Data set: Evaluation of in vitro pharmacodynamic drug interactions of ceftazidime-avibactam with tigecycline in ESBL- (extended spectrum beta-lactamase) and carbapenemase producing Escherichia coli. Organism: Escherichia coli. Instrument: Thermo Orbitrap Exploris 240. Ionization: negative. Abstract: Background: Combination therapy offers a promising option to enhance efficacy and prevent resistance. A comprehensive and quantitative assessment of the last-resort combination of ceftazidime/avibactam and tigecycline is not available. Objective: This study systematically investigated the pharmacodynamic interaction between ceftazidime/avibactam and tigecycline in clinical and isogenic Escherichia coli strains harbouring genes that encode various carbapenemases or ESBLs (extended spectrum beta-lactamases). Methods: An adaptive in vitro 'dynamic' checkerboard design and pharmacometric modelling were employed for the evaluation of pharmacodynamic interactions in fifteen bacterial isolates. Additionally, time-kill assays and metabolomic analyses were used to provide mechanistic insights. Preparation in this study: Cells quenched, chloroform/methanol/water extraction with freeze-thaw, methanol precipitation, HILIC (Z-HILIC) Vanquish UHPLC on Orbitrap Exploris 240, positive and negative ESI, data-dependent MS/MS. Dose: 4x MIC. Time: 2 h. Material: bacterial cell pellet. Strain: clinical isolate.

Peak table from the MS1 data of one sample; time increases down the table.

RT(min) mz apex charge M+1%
0.70 399.3123 6.6e5 - -
0.70 479.3748 5.8e5 - -
0.70 443.3385 5.6e5 - -
0.70 431.3386 5.6e5 - -
0.70 479.4472 5.6e5 - -
0.70 429.3230 5.3e5 - -
0.70 276.1971 5.3e5 - -
0.70 379.3228 5.2e5 - -
0.70 485.3853 4.8e5 - -
0.70 361.2962 4.5e5 - -
0.70 384.3125 4.1e5 - -
0.70 382.3337 3.3e5 - -
0.71 320.1620 2.3e6 - -
0.71 145.0522 2.2e6 - -
0.71 389.2916 2.2e6 1 29
0.71 109.0409 1.9e6 - -
0.71 157.1236 1.9e6 - -
0.71 131.0365 1.3e6 - -
0.71 132.0569 1.3e6 - -
0.71 163.0628 1.3e6 - -
0.71 124.0518 1.2e6 - -
0.71 375.3122 1.1e6 - -
0.71 130.0413 1.0e6 - -
0.71 159.0678 9.6e5 - -
0.71 92.0255 9.4e5 - -
0.71 220.1470 8.5e5 - -
0.71 387.3124 5.4e5 - -
0.71 373.2391 4.6e5 - -
0.71 448.2823 4.3e5 - -
0.71 509.4943 3.6e5 - -
0.72 317.1398 2.5e6 - -
0.72 194.9061 2.2e6 - -
0.72 381.3383 1.9e6 1 34
0.72 262.1815 1.4e6 - -
0.72 417.2514 1.4e6 - -
0.72 388.2251 1.1e6 - -
0.72 235.1342 1.1e6 - -
0.72 317.2698 1.0e6 - -
0.72 132.8680 9.2e5 - -
0.72 263.1655 8.6e5 - -
0.72 389.2740 8.5e5 - -
0.72 385.3328 7.8e5 - -
0.72 375.2760 7.4e5 - -
0.72 425.4007 7.3e5 - -
0.72 453.2361 5.9e5 - -
0.72 395.3536 5.6e5 - -
0.72 481.3325 5.6e5 - -
0.72 249.1863 5.2e5 - -
0.73 298.1663 1.9e6 - -
0.73 700.5633 1.8e6 - -
0.73 453.3955 1.6e6 - -
0.73 281.2124 1.4e6 - -
0.73 246.1502 1.2e6 - -
0.73 208.0981 1.2e6 - -
0.73 435.2254 9.9e5 - -
0.73 455.3171 9.6e5 - -
0.73 404.2200 8.2e5 - -
0.73 253.1811 7.6e5 - -
0.73 220.1709 7.2e5 - -
0.73 529.3173 6.9e5 - -
0.73 387.2761 6.5e5 - -
0.73 367.3223 6.3e5 - -
0.74 700.4360 2.4e6 - -
0.74 421.3000 2.2e6 - -
0.74 281.1508 2.2e6 - -
0.74 347.2268 2.2e6 - -
0.74 403.2896 1.7e6 - -
0.74 240.0595 1.4e6 - -
0.74 335.2268 1.2e6 - -
0.74 254.1399 1.2e6 - -
0.74 391.2893 6.3e5 - -
0.75 307.1952 1.9e6 - -
0.75 686.4203 1.3e6 - -
0.75 120.9014 1.2e6 - -
0.75 329.2702 1.0e6 - -
0.75 430.2637 9.6e5 - -
0.75 301.2386 7.3e5 - -
0.75 363.2215 7.3e5 - -
0.75 383.3173 5.9e5 - -
0.76 567.5360 2.2e6 1 49
0.76 441.2531 1.8e6 - -
0.76 191.1080 1.8e6 - -
0.76 565.5201 1.6e6 - -
0.76 70.8168 1.6e6 - -
0.76 310.2834 1.2e6 - -
0.76 402.2327 9.7e5 - -
0.76 333.2652 6.7e5 - -
0.77 206.1189 2.0e6 - -
0.77 63.8088 2.0e6 - -
0.77 177.0923 1.2e6 - -
0.77 341.3065 9.5e5 - -
0.77 525.4891 9.0e5 - -
0.77 63.8083 8.8e5 - -
0.77 355.3225 8.6e5 - -
0.77 323.1689 7.6e5 - -
0.77 333.2080 7.5e5 - -
0.77 341.2701 7.1e5 - -
0.77 345.2289 7.0e5 - -
0.77 199.1342 6.2e5 - -
0.77 334.1773 6.2e5 - -
